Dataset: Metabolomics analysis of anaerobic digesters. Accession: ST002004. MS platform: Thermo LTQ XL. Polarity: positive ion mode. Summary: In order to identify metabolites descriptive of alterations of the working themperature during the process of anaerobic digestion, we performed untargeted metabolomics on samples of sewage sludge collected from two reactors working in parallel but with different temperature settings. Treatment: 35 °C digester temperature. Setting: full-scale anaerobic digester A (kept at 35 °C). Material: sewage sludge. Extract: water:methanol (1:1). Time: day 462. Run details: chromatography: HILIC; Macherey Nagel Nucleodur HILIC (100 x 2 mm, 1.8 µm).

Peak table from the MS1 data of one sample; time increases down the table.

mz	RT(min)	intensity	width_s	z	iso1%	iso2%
64.015	23.32	2.3e5	15	-	-	-
60.044	23.34	3.9e5	7	-	-	-
166.106	23.34	1.4e5	68	-	-	-
325.073	23.34	1.6e4	11	-	-	-
120.966	23.35	1.4e4	16	-	-	-
406.202	23.35	9.6e3	21	-	-	-
77.071	23.37	8.4e3	19	-	-	-
268.103	23.41	1.2e4	35	-	-	-
166.114	23.46	1.2e4	11	-	-	-
123.091	23.47	2.7e5	10	-	-	-
164.107	23.49	5.5e4	6	-	-	-
81.987	23.49	2.1e4	49	-	-	-
286.108	23.49	1.3e4	5	-	-	-
164.119	23.49	9.8e3	24	-	-	-
180.978	23.49	8.3e3	29	-	-	-
104.992	23.50	1.3e4	14	-	-	-
415.324	23.50	8.9e3	18	-	-	-
64.015	23.53	2.3e5	5	-	-	-
114.091	23.55	1.5e4	10	-	-	-
59.061	23.55	1.0e4	11	-	-	-
325.073	23.57	1.0e4	19	-	-	-
64.015	23.58	2.4e5	9	-	-	-
118.086	23.60	1.1e5	93	-	-	-
287.116	23.60	8.4e4	17	1	10	-
123.091	23.61	2.7e5	8	-	-	-
60.044	23.63	3.9e5	16	-	-	-
165.109	23.63	2.3e5	17	-	-	-
96.921	23.63	9.5e3	19	-	-	-
164.106	23.64	5.2e4	13	-	-	-
146.094	23.66	1.6e4	5	-	-	-
164.124	23.66	8.4e3	35	-	-	-
95.023	23.69	7.7e3	9	-	-	-
151.096	23.70	7.8e3	69	-	-	-
326.067	23.72	1.0e4	26	-	-	-
286.120	23.73	1.9e4	27	-	-	-
146.093	23.73	1.8e4	14	-	-	-
114.091	23.75	1.7e4	19	-	-	-
222.163	23.75	1.5e4	8	-	-	-
77.071	23.75	8.7e3	30	-	-	-
123.091	23.78	2.7e5	17	-	-	-
118.086	23.78	1.3e5	56	-	-	-
325.072	23.78	1.2e4	17	-	-	-
267.171	23.78	8.2e3	21	-	-	-
172.152	23.78	8.0e3	54	-	-	-
287.116	23.79	7.4e4	10	-	-	-
449.216	23.79	1.1e4	17	-	-	-
83.060	23.79	8.4e3	27	-	-	-
112.895	23.81	2.6e4	66	-	-	-
164.079	23.81	1.3e4	22	-	-	-
164.140	23.81	1.0e4	15	-	-	-
391.224	23.81	7.6e3	35	-	-	-
150.094	23.82	8.5e3	36	-	-	-
79.029	23.82	7.6e3	17	-	-	-
64.015	23.85	2.2e5	14	-	-	-
288.117	23.85	1.1e4	15	-	-	-
165.109	23.87	2.1e5	4	-	-	-
268.097	23.87	1.7e4	18	-	-	-
120.966	23.87	1.3e4	16	-	-	-
281.189	23.87	9.3e3	84	-	-	-
60.057	23.88	8.7e3	38	-	-	-
104.992	23.88	8.7e3	28	-	-	-
146.093	23.90	1.5e4	21	-	-	-
326.067	23.90	9.7e3	12	-	-	-
391.284	23.90	8.2e3	12	-	-	-
117.113	23.91	9.2e4	31	-	-	-
112.896	23.93	1.9e4	15	-	-	-
286.107	23.94	9.5e3	30	-	-	-
165.109	23.99	2.1e5	27	-	-	-
60.044	24.01	3.4e5	7	1	2	-
56.049	24.01	9.5e3	26	-	-	-
286.119	24.04	1.9e4	8	-	-	-
105.042	24.04	1.0e4	34	-	-	-
164.140	24.05	1.2e4	18	-	-	-
146.980	24.05	9.0e3	32	-	-	-
123.091	24.07	2.5e5	13	-	-	-
64.015	24.07	2.4e5	5	-	-	-
287.116	24.07	7.5e4	52	-	-	-
60.044	24.08	3.6e5	7	-	-	-
163.968	24.10	8.1e3	22	-	-	-
438.378	24.11	9.0e3	26	-	-	-
325.072	24.13	1.3e4	13	-	-	-
60.044	24.16	3.1e5	5	-	-	-
64.015	24.19	2.5e5	11	-	-	-
81.987	24.19	1.9e4	11	-	-	-
82.970	24.19	9.8e3	211	-	-	-
104.107	24.19	8.8e3	15	-	-	-
345.169	24.19	8.5e3	5	-	-	-
60.044	24.20	3.7e5	6	-	-	-
326.066	24.23	9.6e3	31	-	-	-
96.921	24.28	1.3e4	40	-	-	-
326.068	24.28	1.0e4	8	-	-	-
124.086	24.28	9.5e3	15	-	-	-
286.107	24.30	1.1e4	11	-	-	-
74.096	24.31	6.9e4	23	-	-	-
81.044	24.31	9.3e3	7	-	-	-
83.060	24.31	7.6e3	13	-	-	-
79.989	24.33	3.5e5	4	-	-	-
60.044	24.33	3.3e5	4	1	2	-
164.114	24.37	3.4e4	8	-	-	-
286.118	24.39	2.0e4	10	-	-	-
